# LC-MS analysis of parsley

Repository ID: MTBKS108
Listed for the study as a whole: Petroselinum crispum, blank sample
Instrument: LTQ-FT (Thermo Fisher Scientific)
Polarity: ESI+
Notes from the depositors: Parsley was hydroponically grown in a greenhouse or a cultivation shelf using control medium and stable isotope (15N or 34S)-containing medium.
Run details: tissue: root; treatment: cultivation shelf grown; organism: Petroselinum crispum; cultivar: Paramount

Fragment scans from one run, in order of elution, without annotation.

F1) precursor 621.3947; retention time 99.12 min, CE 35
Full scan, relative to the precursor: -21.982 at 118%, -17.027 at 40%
362.372,"225"  409.399,"211"  410.354,"468"  449.858,"186"  506.558,"168"  561.505,"324"  584.422,"188"  585.573,"214"  602.499,"999"  603.531,"653"

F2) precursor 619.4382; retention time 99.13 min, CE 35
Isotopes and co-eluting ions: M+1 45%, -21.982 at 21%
331.334,"187"  389.381,"348"  409.416,"799"  447.467,"401"  505.490,"548"  559.594,"223"  561.569,"211"  573.428,"170"  600.518,"466"  601.530,"999"

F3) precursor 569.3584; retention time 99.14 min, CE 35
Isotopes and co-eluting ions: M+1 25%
369.342,"42"  377.245,"43"  379.299,"52"  390.154,"46"  401.329,"39"  405.351,"78"  509.531,"42"  537.485,"999"  550.693,"77"  551.486,"114"

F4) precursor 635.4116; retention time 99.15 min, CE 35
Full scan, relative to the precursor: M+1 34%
409.360,"250"  493.461,"465"  494.535,"221"  575.601,"150"  577.006,"104"  589.675,"111"  603.474,"126"  616.633,"999"  617.572,"851"  618.607,"127"

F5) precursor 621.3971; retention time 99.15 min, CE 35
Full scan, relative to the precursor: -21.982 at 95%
362.341,"218"  410.479,"235"  411.439,"199"  561.404,"487"  562.683,"252"  563.518,"261"  585.583,"206"  589.407,"205"  602.503,"999"  603.402,"869"

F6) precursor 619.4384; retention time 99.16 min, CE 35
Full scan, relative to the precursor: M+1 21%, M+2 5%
389.377,"376"  409.368,"962"  447.316,"543"  485.451,"276"  505.530,"357"  559.579,"349"  561.625,"243"  583.428,"198"  600.595,"776"  601.559,"999"

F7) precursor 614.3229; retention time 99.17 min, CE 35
375.327,"149"  415.327,"216"  479.188,"231"  555.478,"104"  567.489,"173"  570.443,"94"  583.396,"273"  595.481,"433"  596.670,"812"  597.406,"999"

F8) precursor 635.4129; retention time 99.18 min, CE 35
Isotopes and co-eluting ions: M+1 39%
409.375,"140"  493.523,"311"  494.539,"124"  574.487,"111"  575.650,"130"  598.914,"108"  601.525,"87"  616.567,"999"  617.513,"825"  618.456,"108"

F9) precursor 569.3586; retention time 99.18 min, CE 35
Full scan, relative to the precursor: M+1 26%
263.284,"42"  369.346,"55"  377.251,"27"  379.326,"62"  401.369,"39"  405.487,"65"  519.430,"54"  537.464,"999"  550.535,"47"  551.532,"119"

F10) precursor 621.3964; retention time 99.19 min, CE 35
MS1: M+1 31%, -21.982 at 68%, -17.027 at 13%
362.318,"147"  409.421,"175"  410.365,"217"  411.384,"222"  561.472,"274"  562.482,"133"  584.458,"232"  585.455,"156"  602.521,"999"  603.475,"869"

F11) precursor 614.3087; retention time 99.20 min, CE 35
375.307,"139"  415.379,"175"  425.075,"97"  478.979,"189"  567.277,"175"  577.681,"100"  583.293,"274"  595.477,"529"  596.615,"382"  597.333,"999"

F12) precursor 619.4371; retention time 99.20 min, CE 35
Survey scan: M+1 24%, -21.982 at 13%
331.288,"250"  409.461,"831"  447.383,"459"  505.427,"403"  559.622,"167"  561.550,"314"  573.550,"145"  583.278,"175"  600.997,"999"  601.749,"701"

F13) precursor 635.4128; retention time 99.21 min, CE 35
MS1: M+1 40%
425.400,"135"  493.372,"324"  494.556,"203"  575.509,"167"  589.499,"139"  599.691,"166"  602.781,"100"  603.651,"150"  616.557,"999"  617.447,"866"

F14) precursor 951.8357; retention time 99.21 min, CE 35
430.786,"65"  431.387,"104"  683.513,"34"  697.655,"318"  701.622,"166"  908.052,"41"  933.848,"91"  934.601,"29"  935.869,"999"  936.876,"460"

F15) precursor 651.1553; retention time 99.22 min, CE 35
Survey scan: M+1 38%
271.077,"999"  433.132,"67"  439.530,"36"  509.458,"62"  519.276,"568"  565.386,"45"  614.565,"30"  618.525,"38"  632.694,"335"  633.608,"167"

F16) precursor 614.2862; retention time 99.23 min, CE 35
415.478,"177"  478.873,"159"  521.069,"152"  553.542,"133"  555.566,"139"  567.585,"242"  583.336,"206"  595.478,"813"  596.453,"548"  597.468,"999"

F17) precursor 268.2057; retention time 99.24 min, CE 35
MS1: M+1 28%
168.167,"76"  182.075,"999"  183.088,"286"  184.067,"141"  196.142,"564"  197.097,"327"  198.140,"103"  210.147,"150"  211.249,"86"  214.262,"84"

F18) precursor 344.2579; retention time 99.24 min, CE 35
148.002,"530"  149.018,"999"  161.973,"301"  176.001,"335"  190.200,"306"  192.096,"879"  244.197,"218"  288.341,"287"  302.212,"212"  326.377,"289"

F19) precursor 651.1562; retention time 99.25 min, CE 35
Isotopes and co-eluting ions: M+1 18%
271.038,"999"  433.089,"73"  475.048,"35"  509.436,"38"  519.139,"626"  565.041,"66"  591.518,"56"  615.340,"37"  632.551,"347"  633.681,"182"

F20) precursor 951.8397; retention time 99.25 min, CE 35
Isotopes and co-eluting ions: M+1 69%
431.696,"41"  653.680,"70"  697.589,"39"  698.672,"119"  699.580,"45"  702.590,"70"  935.652,"56"  936.879,"999"  937.697,"122"  938.305,"96"

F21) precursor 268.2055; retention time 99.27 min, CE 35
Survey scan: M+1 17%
170.126,"84"  181.992,"999"  183.077,"229"  184.178,"160"  196.058,"537"  197.067,"374"  198.140,"98"  210.093,"140"  211.136,"100"  238.141,"89"

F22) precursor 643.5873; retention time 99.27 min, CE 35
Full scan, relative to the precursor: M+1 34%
283.281,"168"  349.407,"115"  432.871,"170"  514.302,"113"  583.692,"139"  596.676,"441"  607.400,"135"  624.653,"528"  625.565,"999"  626.766,"119"

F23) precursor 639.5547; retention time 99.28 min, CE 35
371.222,"186"  387.417,"85"  389.273,"673"  406.919,"409"  563.366,"81"  581.460,"176"  603.514,"95"  611.665,"287"  620.680,"217"  621.536,"999"

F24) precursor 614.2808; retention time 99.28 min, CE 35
375.279,"142"  415.308,"305"  479.304,"313"  553.469,"225"  567.734,"233"  582.819,"182"  583.519,"182"  595.433,"800"  596.415,"623"  597.430,"999"

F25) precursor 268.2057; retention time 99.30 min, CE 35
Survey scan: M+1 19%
170.024,"72"  182.007,"999"  183.059,"215"  184.087,"141"  196.059,"561"  197.140,"332"  198.127,"111"  210.109,"149"  211.165,"76"  214.223,"77"

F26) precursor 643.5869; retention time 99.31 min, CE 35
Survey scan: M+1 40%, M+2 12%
282.312,"560"  283.302,"361"  391.651,"211"  471.432,"376"  514.549,"245"  596.780,"874"  597.800,"221"  599.598,"210"  624.714,"974"  625.654,"999"

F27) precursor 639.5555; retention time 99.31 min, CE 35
282.311,"959"  371.402,"97"  388.725,"96"  389.380,"552"  390.476,"130"  406.951,"380"  594.652,"999"  611.589,"111"  621.554,"441"  622.575,"258"

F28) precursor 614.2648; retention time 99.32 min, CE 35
415.400,"111"  479.178,"129"  485.253,"118"  521.146,"161"  567.650,"256"  577.391,"132"  583.284,"244"  595.477,"999"  596.440,"511"  597.474,"370"

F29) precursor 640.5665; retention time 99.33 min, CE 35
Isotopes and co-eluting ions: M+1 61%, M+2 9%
371.400,"77"  389.346,"498"  390.470,"172"  406.418,"141"  407.042,"280"  408.027,"87"  594.669,"999"  611.518,"115"  621.600,"390"  622.581,"275"

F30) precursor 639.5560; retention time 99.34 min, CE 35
369.302,"117"  371.318,"263"  387.467,"76"  389.300,"652"  406.911,"419"  563.432,"110"  581.510,"196"  611.581,"269"  620.833,"333"  621.577,"999"

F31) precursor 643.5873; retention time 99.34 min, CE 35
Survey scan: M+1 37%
282.335,"415"  283.332,"353"  284.315,"160"  471.466,"246"  491.282,"153"  514.442,"253"  544.564,"167"  596.769,"999"  624.815,"855"  625.653,"719"

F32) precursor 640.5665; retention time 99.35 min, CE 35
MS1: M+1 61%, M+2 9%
282.309,"999"  283.278,"105"  389.267,"120"  390.308,"171"  406.926,"71"  407.948,"88"  594.696,"992"  595.706,"200"  622.605,"144"  623.442,"99"

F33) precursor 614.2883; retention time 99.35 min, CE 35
375.160,"148"  478.687,"123"  485.260,"158"  545.531,"166"  567.646,"249"  568.618,"155"  577.939,"130"  595.484,"999"  596.608,"516"  597.393,"265"

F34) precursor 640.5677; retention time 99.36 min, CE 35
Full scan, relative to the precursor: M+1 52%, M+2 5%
247.190,"99"  387.341,"97"  389.279,"737"  390.379,"162"  406.386,"154"  406.994,"350"  408.021,"90"  594.710,"999"  621.561,"512"  622.585,"249"

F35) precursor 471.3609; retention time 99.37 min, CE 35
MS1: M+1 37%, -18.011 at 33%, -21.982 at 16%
233.085,"191"  257.175,"220"  331.270,"355"  333.302,"444"  345.297,"360"  359.263,"334"  373.455,"459"  441.493,"224"  443.363,"382"  453.448,"999"

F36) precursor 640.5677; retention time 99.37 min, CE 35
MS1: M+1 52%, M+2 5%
265.240,"84"  282.299,"956"  389.387,"114"  390.325,"157"  407.009,"75"  408.050,"122"  594.698,"999"  595.739,"145"  622.571,"179"  623.585,"87"

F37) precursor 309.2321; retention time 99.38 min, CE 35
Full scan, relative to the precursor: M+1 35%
117.996,"299"  192.131,"999"  209.102,"95"  210.093,"125"  223.221,"103"  224.241,"73"  268.299,"118"  291.237,"95"  292.239,"122"  307.233,"127"

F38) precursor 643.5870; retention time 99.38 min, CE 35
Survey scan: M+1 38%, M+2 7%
283.286,"150"  393.384,"186"  472.273,"213"  515.446,"329"  523.183,"232"  573.569,"127"  597.767,"356"  625.609,"685"  626.668,"999"  627.599,"429"

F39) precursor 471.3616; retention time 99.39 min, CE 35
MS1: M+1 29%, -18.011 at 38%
233.217,"247"  247.199,"197"  302.245,"179"  317.312,"201"  331.239,"323"  333.299,"462"  345.290,"328"  359.316,"286"  373.436,"499"  453.432,"999"

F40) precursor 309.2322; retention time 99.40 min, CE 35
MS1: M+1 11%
117.998,"290"  192.145,"999"  209.120,"79"  210.105,"123"  211.107,"80"  223.135,"112"  224.089,"63"  291.293,"62"  292.263,"130"  307.280,"119"

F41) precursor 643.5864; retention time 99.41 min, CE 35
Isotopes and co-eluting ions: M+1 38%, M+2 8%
471.536,"153"  472.565,"285"  498.377,"171"  523.143,"189"  597.298,"150"  597.994,"225"  600.606,"145"  625.796,"999"  626.656,"729"  627.282,"401"

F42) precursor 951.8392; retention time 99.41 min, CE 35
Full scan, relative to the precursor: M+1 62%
431.165,"121"  433.154,"29"  449.252,"38"  683.491,"67"  697.638,"255"  701.572,"241"  933.679,"50"  935.277,"112"  935.934,"999"  937.051,"157"

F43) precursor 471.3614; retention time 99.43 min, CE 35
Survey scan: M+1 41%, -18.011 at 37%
233.148,"258"  247.217,"257"  303.285,"223"  331.207,"430"  333.308,"464"  345.359,"276"  359.340,"348"  373.395,"484"  443.472,"348"  453.307,"999"

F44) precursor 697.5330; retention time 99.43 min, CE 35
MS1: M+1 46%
557.478,"616"  558.541,"435"  559.513,"709"  571.561,"389"  585.586,"342"  598.356,"315"  599.644,"542"  641.703,"422"  669.663,"806"  679.704,"999"

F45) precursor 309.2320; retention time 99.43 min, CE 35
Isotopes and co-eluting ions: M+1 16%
118.075,"310"  192.099,"999"  209.080,"89"  210.057,"118"  211.185,"67"  223.084,"91"  224.145,"72"  268.326,"120"  292.270,"130"  307.253,"115"

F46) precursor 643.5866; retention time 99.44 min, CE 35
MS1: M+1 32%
472.382,"570"  498.546,"291"  515.500,"552"  544.950,"270"  545.819,"331"  597.806,"500"  625.702,"765"  626.620,"778"  627.512,"999"  643.596,"941"

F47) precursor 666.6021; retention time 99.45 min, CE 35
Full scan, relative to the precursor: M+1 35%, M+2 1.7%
371.197,"259"  395.362,"196"  527.482,"249"  553.532,"351"  568.644,"155"  608.672,"297"  623.398,"178"  647.945,"460"  648.791,"999"  649.739,"433"

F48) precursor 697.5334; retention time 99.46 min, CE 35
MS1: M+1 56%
529.474,"403"  557.517,"893"  558.507,"598"  559.627,"747"  571.536,"567"  585.608,"419"  599.638,"654"  641.662,"413"  669.758,"999"  679.674,"968"

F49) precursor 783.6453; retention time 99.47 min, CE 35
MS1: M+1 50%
453.454,"999"  531.626,"324"  643.634,"331"  644.702,"317"  645.657,"500"  657.681,"346"  671.715,"437"  684.793,"257"  685.697,"414"  765.777,"221"

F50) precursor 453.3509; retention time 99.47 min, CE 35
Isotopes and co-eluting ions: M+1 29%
229.123,"389"  243.156,"565"  257.145,"385"  313.281,"386"  315.332,"415"  327.285,"459"  341.306,"588"  355.317,"999"  369.405,"435"  435.436,"302"

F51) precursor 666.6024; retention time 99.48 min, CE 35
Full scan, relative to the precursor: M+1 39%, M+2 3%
335.366,"383"  337.066,"304"  373.423,"322"  527.448,"326"  529.614,"884"  608.643,"348"  638.730,"324"  648.224,"814"  648.847,"999"  650.186,"434"

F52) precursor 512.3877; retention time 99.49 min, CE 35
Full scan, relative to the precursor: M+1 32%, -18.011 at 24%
372.392,"377"  373.369,"265"  374.408,"669"  400.429,"292"  413.414,"211"  414.344,"204"  482.568,"351"  484.526,"677"  493.741,"529"  494.567,"999"

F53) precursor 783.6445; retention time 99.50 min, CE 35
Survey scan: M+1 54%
453.421,"999"  531.416,"292"  643.615,"340"  644.611,"263"  645.735,"382"  657.583,"278"  671.716,"454"  684.733,"304"  685.796,"353"  765.866,"301"

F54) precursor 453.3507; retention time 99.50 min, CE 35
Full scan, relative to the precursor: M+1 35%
215.067,"311"  229.162,"439"  243.110,"529"  257.209,"400"  313.289,"298"  315.281,"530"  327.302,"473"  341.298,"624"  355.367,"999"  369.437,"556"

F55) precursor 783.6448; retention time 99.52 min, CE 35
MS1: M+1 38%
453.426,"999"  531.406,"370"  633.612,"191"  643.611,"280"  644.644,"279"  645.671,"324"  657.636,"232"  671.671,"360"  685.728,"272"  765.906,"206"

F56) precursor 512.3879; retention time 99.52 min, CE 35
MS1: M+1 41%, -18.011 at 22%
373.327,"305"  374.309,"574"  453.534,"263"  470.465,"295"  471.457,"346"  482.510,"424"  484.510,"794"  493.767,"404"  494.528,"999"  495.519,"309"

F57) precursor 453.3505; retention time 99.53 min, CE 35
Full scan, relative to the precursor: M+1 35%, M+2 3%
215.086,"241"  229.143,"354"  243.151,"514"  257.247,"410"  313.273,"277"  315.343,"447"  327.294,"351"  341.353,"600"  355.335,"999"  369.434,"426"

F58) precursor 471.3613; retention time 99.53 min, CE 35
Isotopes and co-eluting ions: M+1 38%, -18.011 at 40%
233.227,"362"  331.364,"515"  332.331,"462"  333.303,"909"  345.305,"485"  359.322,"450"  373.332,"806"  443.489,"513"  453.389,"999"  454.439,"547"

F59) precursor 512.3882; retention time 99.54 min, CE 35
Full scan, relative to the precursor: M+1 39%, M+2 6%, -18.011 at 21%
372.346,"233"  373.359,"327"  374.340,"452"  386.447,"245"  470.495,"379"  471.524,"256"  482.557,"295"  484.564,"662"  493.767,"348"  494.552,"999"

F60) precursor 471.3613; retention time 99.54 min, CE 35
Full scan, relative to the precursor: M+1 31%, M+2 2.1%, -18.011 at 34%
233.090,"379"  331.185,"547"  332.298,"452"  333.347,"893"  345.312,"546"  359.301,"399"  373.333,"654"  443.474,"462"  453.433,"999"  454.465,"500"

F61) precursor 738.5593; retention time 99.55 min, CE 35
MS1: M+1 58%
598.584,"590"  599.554,"577"  600.617,"893"  624.622,"410"  626.563,"440"  638.599,"427"  682.744,"510"  708.697,"824"  710.737,"999"  720.104,"473"

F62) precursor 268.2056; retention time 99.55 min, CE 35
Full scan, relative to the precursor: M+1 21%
168.091,"91"  181.989,"999"  183.054,"593"  184.106,"211"  196.067,"619"  197.124,"546"  198.102,"203"  210.103,"143"  211.153,"129"  214.161,"90"

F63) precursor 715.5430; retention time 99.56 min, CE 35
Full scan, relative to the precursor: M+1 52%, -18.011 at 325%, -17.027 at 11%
575.441,"179"  576.562,"300"  577.600,"183"  659.767,"171"  673.670,"138"  685.801,"247"  687.774,"208"  696.888,"186"  697.763,"999"  698.815,"172"

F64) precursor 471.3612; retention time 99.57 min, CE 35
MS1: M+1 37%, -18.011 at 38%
233.127,"438"  331.173,"538"  332.323,"478"  333.327,"999"  345.330,"528"  359.344,"532"  373.320,"781"  443.447,"595"  453.441,"906"  454.532,"512"

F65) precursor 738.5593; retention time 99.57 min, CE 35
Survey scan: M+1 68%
598.731,"609"  599.644,"529"  600.605,"550"  610.568,"511"  612.500,"427"  682.699,"452"  697.680,"455"  708.717,"494"  710.718,"999"  720.692,"563"

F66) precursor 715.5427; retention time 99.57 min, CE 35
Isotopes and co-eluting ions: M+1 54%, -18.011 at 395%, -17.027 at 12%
575.546,"264"  576.598,"275"  577.535,"221"  589.439,"261"  659.749,"247"  685.730,"241"  687.827,"406"  697.156,"549"  697.774,"999"  698.747,"202"

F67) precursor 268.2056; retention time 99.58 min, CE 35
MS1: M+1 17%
168.060,"87"  170.073,"87"  182.024,"999"  183.076,"587"  184.111,"219"  196.163,"591"  197.100,"557"  198.064,"239"  210.166,"138"  211.146,"150"

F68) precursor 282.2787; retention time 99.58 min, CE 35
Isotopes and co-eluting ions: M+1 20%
94.995,"43"  135.114,"77"  137.029,"46"  149.133,"82"  156.097,"43"  163.134,"60"  177.092,"62"  212.169,"59"  247.228,"845"  265.236,"999"

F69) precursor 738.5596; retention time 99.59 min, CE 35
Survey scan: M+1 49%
500.496,"402"  514.419,"410"  598.698,"661"  599.676,"721"  600.677,"814"  639.793,"444"  682.785,"611"  708.693,"999"  710.732,"915"  720.771,"613"

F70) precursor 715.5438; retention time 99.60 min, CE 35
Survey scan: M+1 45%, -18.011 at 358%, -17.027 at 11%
575.537,"283"  577.582,"203"  589.478,"121"  603.659,"172"  617.742,"129"  669.798,"176"  687.374,"228"  688.052,"155"  697.731,"999"  698.641,"148"

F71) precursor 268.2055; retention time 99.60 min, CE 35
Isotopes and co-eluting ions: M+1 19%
168.105,"112"  170.051,"104"  182.118,"999"  183.121,"904"  184.113,"266"  196.120,"661"  197.151,"712"  198.113,"343"  210.231,"156"  211.167,"146"

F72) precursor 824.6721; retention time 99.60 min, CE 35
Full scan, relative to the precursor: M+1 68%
355.892,"117"  396.414,"126"  494.539,"999"  512.557,"335"  685.671,"157"  686.810,"259"  740.879,"97"  805.922,"120"  806.833,"300"  807.741,"120"

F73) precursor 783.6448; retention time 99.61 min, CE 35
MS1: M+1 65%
453.432,"999"  454.471,"238"  531.446,"273"  643.682,"270"  644.697,"358"  645.676,"363"  657.717,"207"  671.728,"352"  672.698,"213"  685.704,"349"

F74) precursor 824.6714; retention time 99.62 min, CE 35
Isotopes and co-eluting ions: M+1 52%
396.384,"190"  494.446,"999"  496.513,"136"  512.590,"450"  684.693,"141"  685.605,"233"  686.670,"161"  725.664,"260"  794.925,"160"  806.681,"314"

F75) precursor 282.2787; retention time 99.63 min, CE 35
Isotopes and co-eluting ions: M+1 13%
95.036,"55"  109.055,"43"  128.044,"46"  135.069,"53"  163.193,"71"  177.150,"56"  184.166,"50"  191.137,"48"  247.284,"869"  265.204,"999"

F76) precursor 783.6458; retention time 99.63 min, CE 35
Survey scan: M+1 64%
453.446,"999"  454.488,"225"  455.550,"212"  531.543,"241"  643.692,"188"  644.658,"298"  645.650,"321"  657.661,"193"  671.666,"362"  685.675,"310"

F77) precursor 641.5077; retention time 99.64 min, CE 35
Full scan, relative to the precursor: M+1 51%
265.167,"97"  282.319,"946"  389.324,"140"  390.287,"184"  408.103,"144"  503.469,"96"  543.624,"134"  594.684,"999"  595.636,"195"  622.525,"180"

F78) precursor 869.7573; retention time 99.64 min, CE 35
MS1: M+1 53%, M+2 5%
245.230,"689"  373.198,"170"  391.081,"239"  617.484,"376"  625.577,"999"  642.997,"461"  644.721,"131"  730.696,"117"  850.766,"115"  851.768,"617"

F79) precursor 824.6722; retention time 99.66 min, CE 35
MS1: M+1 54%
494.460,"999"  512.478,"456"  685.603,"229"  686.788,"226"  725.625,"208"  726.670,"177"  783.744,"152"  796.736,"197"  806.745,"239"  807.819,"196"

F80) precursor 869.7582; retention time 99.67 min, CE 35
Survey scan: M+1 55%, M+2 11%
245.191,"724"  373.329,"322"  390.943,"188"  617.648,"285"  625.708,"621"  642.512,"302"  643.417,"173"  730.966,"130"  850.988,"310"  851.830,"999"

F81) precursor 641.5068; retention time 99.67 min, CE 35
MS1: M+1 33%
282.285,"999"  389.404,"143"  390.380,"176"  406.945,"134"  407.964,"128"  503.554,"93"  543.635,"122"  594.665,"914"  595.659,"148"  622.637,"231"

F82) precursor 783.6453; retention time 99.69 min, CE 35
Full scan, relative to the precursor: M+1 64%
453.490,"999"  454.501,"255"  531.427,"352"  643.492,"262"  644.615,"294"  645.635,"296"  671.656,"394"  684.725,"197"  685.615,"360"  765.744,"212"

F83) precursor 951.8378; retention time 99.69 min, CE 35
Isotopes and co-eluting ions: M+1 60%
431.079,"117"  432.875,"43"  449.338,"81"  697.679,"228"  701.549,"179"  783.007,"35"  933.014,"106"  933.846,"39"  934.772,"58"  935.912,"999"

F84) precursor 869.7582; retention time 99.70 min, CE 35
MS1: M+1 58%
245.178,"703"  373.269,"281"  390.944,"183"  599.731,"108"  617.620,"183"  625.590,"668"  643.065,"414"  730.217,"101"  851.381,"999"  852.053,"357"

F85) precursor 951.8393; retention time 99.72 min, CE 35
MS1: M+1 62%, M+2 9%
431.063,"175"  433.354,"36"  449.138,"75"  683.489,"30"  697.584,"266"  701.393,"161"  932.803,"53"  933.719,"65"  934.931,"190"  935.892,"999"

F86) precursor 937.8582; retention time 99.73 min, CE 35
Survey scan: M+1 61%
417.284,"999"  431.323,"496"  433.236,"185"  435.137,"213"  449.083,"210"  538.275,"101"  685.705,"195"  695.572,"74"  918.746,"310"  919.836,"243"

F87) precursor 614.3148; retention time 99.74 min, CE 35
463.750,"119"  475.569,"181"  487.832,"99"  524.851,"106"  545.586,"213"  555.407,"159"  567.618,"228"  577.413,"133"  595.455,"999"  596.510,"540"

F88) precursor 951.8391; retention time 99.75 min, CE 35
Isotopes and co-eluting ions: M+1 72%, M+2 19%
431.199,"131"  447.010,"31"  683.287,"52"  697.539,"203"  701.486,"147"  891.499,"32"  933.100,"100"  933.909,"47"  935.350,"189"  936.040,"999"

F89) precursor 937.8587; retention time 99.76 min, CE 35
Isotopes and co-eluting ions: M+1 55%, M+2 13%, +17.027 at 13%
417.226,"999"  431.055,"438"  433.241,"120"  435.156,"183"  449.237,"132"  685.578,"251"  893.661,"142"  901.511,"155"  919.245,"689"  920.162,"132"

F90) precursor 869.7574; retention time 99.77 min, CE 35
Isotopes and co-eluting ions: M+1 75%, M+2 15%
245.156,"776"  373.327,"221"  390.825,"158"  617.608,"605"  618.569,"159"  625.497,"856"  626.523,"223"  643.000,"737"  851.846,"999"  852.839,"573"

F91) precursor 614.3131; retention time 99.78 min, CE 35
481.288,"132"  485.332,"128"  545.479,"166"  567.636,"303"  568.710,"150"  577.567,"163"  585.227,"206"  595.576,"999"  596.638,"672"  597.491,"167"

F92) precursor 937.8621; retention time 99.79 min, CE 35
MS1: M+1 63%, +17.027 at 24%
417.221,"999"  431.226,"591"  435.133,"403"  449.375,"234"  589.649,"204"  635.332,"190"  891.584,"342"  919.098,"636"  919.767,"375"  920.415,"169"

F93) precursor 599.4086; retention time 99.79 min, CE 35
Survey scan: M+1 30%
413.308,"165"  499.367,"240"  500.422,"241"  540.481,"196"  553.440,"202"  563.314,"149"  571.629,"268"  580.602,"999"  581.556,"936"  582.580,"244"

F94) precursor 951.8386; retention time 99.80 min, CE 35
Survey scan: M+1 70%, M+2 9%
432.072,"57"  653.627,"129"  697.611,"57"  698.655,"160"  701.787,"78"  702.624,"123"  906.974,"61"  935.773,"83"  936.903,"999"  938.001,"175"

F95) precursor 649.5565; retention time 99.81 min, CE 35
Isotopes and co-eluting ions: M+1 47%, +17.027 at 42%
351.262,"127"  368.870,"171"  575.684,"858"  589.690,"120"  592.555,"190"  593.254,"565"  617.050,"139"  630.569,"729"  631.564,"999"  632.839,"221"

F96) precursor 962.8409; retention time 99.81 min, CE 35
373.280,"94"  625.495,"999"  626.565,"191"  642.221,"66"  643.006,"567"  644.093,"111"  666.098,"63"  887.874,"175"  889.067,"55"  943.790,"40"

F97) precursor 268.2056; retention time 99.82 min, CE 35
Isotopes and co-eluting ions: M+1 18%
168.105,"75"  182.013,"999"  183.064,"268"  184.142,"161"  196.068,"593"  197.098,"371"  198.081,"114"  210.162,"125"  211.155,"66"  214.243,"84"

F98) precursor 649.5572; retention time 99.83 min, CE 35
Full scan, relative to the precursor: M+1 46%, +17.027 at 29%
263.187,"104"  323.313,"170"  351.295,"166"  368.777,"136"  575.596,"999"  592.537,"237"  593.343,"584"  630.736,"567"  631.641,"770"  632.798,"227"

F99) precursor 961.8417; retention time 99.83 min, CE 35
373.397,"64"  389.291,"24"  390.882,"53"  429.225,"50"  625.616,"999"  642.274,"127"  642.992,"507"  887.888,"192"  942.928,"49"  944.000,"71"

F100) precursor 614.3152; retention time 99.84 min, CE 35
485.377,"120"  545.729,"141"  553.502,"231"  555.772,"118"  567.493,"200"  568.486,"263"  585.807,"178"  595.514,"999"  596.623,"841"  597.517,"353"

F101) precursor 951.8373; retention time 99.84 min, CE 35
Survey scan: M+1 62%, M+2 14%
431.442,"52"  653.815,"182"  697.717,"68"  698.610,"131"  702.537,"125"  906.984,"74"  934.926,"50"  935.767,"62"  936.897,"999"  937.903,"344"

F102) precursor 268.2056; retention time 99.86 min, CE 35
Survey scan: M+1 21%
168.056,"79"  170.113,"89"  182.044,"999"  183.053,"218"  184.136,"124"  196.124,"499"  197.133,"316"  198.126,"109"  210.162,"128"  240.163,"77"

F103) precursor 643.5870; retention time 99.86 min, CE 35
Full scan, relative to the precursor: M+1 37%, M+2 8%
281.854,"158"  284.296,"227"  409.294,"138"  471.432,"976"  497.492,"502"  596.687,"902"  597.597,"223"  599.610,"172"  624.664,"503"  625.563,"999"

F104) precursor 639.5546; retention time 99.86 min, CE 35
369.103,"85"  371.330,"229"  387.099,"119"  388.706,"135"  389.456,"633"  406.825,"470"  581.588,"91"  611.518,"225"  620.727,"217"  621.552,"999"

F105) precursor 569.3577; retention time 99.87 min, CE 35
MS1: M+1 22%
263.234,"44"  369.255,"95"  377.339,"47"  379.220,"95"  390.303,"48"  405.443,"62"  519.410,"55"  537.464,"999"  550.619,"150"  551.547,"124"

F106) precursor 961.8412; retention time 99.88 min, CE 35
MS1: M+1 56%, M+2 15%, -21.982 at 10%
373.306,"111"  391.129,"42"  625.040,"94"  625.647,"999"  642.153,"97"  642.948,"479"  643.861,"57"  666.408,"33"  887.925,"159"  943.950,"34"

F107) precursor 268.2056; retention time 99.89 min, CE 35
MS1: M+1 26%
170.139,"81"  182.020,"999"  183.115,"265"  184.131,"160"  196.079,"612"  197.073,"353"  198.175,"99"  210.148,"140"  211.170,"80"  214.228,"82"

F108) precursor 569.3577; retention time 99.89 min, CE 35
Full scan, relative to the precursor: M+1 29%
369.384,"76"  377.300,"53"  379.361,"102"  390.344,"48"  391.336,"45"  405.325,"78"  519.445,"67"  537.431,"999"  550.639,"102"  551.520,"97"

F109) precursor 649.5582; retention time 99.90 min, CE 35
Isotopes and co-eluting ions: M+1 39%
245.270,"77"  311.142,"78"  351.340,"100"  369.400,"363"  575.729,"999"  592.599,"206"  593.357,"344"  630.603,"398"  631.563,"595"  632.573,"168"

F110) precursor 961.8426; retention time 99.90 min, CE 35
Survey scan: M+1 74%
373.159,"87"  391.082,"28"  429.382,"26"  625.047,"95"  625.670,"999"  642.948,"461"  644.233,"27"  665.579,"47"  887.923,"144"  943.422,"42"

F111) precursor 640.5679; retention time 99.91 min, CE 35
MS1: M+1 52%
282.276,"990"  371.364,"112"  389.318,"915"  390.311,"197"  406.109,"131"  407.163,"760"  594.710,"999"  611.629,"172"  621.555,"776"  622.553,"495"

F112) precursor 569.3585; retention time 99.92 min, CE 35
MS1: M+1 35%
369.162,"102"  377.279,"54"  379.346,"100"  391.387,"48"  405.415,"90"  423.470,"41"  519.433,"56"  537.422,"999"  550.567,"61"  551.493,"97"

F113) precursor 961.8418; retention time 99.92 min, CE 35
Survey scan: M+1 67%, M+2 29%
373.400,"59"  429.363,"35"  625.563,"999"  626.633,"202"  642.184,"52"  643.049,"446"  644.162,"95"  666.110,"26"  887.951,"112"  888.994,"48"

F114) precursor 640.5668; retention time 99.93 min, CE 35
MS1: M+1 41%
282.310,"826"  387.315,"115"  389.313,"711"  390.350,"158"  406.363,"163"  407.058,"430"  594.707,"999"  611.766,"90"  621.595,"571"  622.585,"224"

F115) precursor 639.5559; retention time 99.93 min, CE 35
369.344,"186"  371.327,"190"  387.292,"145"  389.238,"839"  406.361,"121"  407.034,"420"  581.490,"132"  611.564,"175"  620.828,"420"  621.632,"999"

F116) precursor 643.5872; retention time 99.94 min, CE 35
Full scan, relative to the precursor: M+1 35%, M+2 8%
282.303,"291"  283.271,"290"  471.408,"999"  497.404,"620"  596.691,"720"  597.550,"228"  610.831,"107"  624.586,"482"  625.511,"710"  626.454,"146"

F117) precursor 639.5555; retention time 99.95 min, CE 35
369.388,"111"  371.365,"274"  389.409,"716"  406.266,"155"  406.917,"459"  581.550,"120"  593.653,"88"  611.712,"213"  620.750,"375"  621.564,"999"

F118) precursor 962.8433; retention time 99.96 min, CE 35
373.241,"77"  429.305,"42"  625.516,"999"  626.645,"208"  642.647,"273"  643.275,"312"  644.176,"72"  665.983,"42"  887.888,"151"  888.996,"41"
